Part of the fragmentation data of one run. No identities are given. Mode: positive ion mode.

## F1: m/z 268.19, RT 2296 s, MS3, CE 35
212.039 100
252.157 6
212.952 3
183.902 2
119.897 1

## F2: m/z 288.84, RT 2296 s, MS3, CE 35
253.056 100
187.088 37
128.938 29
167.291 22
270.921 22
259.225 19
207.219 16
225.237 14
245.128 13

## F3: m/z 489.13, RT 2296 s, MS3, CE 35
309.140 100
345.206 64
327.141 56
471.407 48
291.129 44
470.608 39
453.423 28
252.390 17
273.473 15
182.690 15
326.056 14
350.753 13
445.190 13
479.770 10
435.496 10
343.309 10
447.640 10
443.495 8
149.069 8
239.330 7
169.023 7
362.319 7
347.285 7
391.133 6
442.111 4
242.673 4
330.440 3
188.926 3

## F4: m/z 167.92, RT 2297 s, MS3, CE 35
109.990 100
149.982 57
126.024 52
127.076 14
137.974 11
109.265 10
140.009 9
96.872 4
107.694 3
98.054 3
68.866 2
124.910 2
123.822 2
121.902 1

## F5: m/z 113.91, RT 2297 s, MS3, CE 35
95.882 100

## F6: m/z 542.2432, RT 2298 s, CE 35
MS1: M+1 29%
506.965 100
489.043 60
524.212 11
499.511 5
363.322 4
471.101 2
344.840 2
452.169 2
514.770 2
489.689 2
300.333 1
410.159 1
502.109 1
520.324 1
451.376 1
390.174 1

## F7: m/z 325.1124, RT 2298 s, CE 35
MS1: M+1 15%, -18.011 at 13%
268.148 100
288.833 96
269.218 39
271.037 22
307.207 14
162.913 12
259.163 7
252.901 7
144.962 6
199.019 4
246.985 3
279.092 3
216.800 3
126.851 2
280.173 2
280.907 1
289.824 1
261.131 1
242.963 1
178.190 1
207.265 1
295.314 1
222.896 1
229.060 1
206.048 1
276.811 1

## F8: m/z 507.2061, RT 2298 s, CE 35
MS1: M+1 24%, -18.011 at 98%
489.098 100
471.302 17
344.996 16
327.106 13
309.178 13
453.137 7
391.962 6
497.753 5
494.653 3
498.449 3
323.719 2
489.972 2
388.245 2
402.218 2
480.865 2
447.853 2
334.401 2
387.109 2
476.537 1
479.145 1
443.323 1
328.902 1
429.288 1
361.272 1
417.265 1
418.998 1
462.229 1
281.246 1
435.223 1

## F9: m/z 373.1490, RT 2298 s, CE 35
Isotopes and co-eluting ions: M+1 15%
211.004 100
179.042 26
193.122 9
355.144 7
169.998 2
282.711 1
323.236 1
151.018 1

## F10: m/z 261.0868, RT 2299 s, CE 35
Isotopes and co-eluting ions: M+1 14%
216.989 100
188.086 42
145.048 10
243.080 8
200.093 3
224.970 1
244.035 1

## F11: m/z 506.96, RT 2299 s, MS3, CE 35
489.281 100
488.447 82
453.132 35
476.342 32

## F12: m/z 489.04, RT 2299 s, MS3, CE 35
471.245 100
309.122 85
453.006 60
327.296 51
182.951 34
345.270 34
470.510 20
459.696 15

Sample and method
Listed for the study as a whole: food metagenome, blank sample
Mass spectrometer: LTQ-FT (Thermo Fisher Scientific)
This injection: food: Honey; organism: food metagenome
Project: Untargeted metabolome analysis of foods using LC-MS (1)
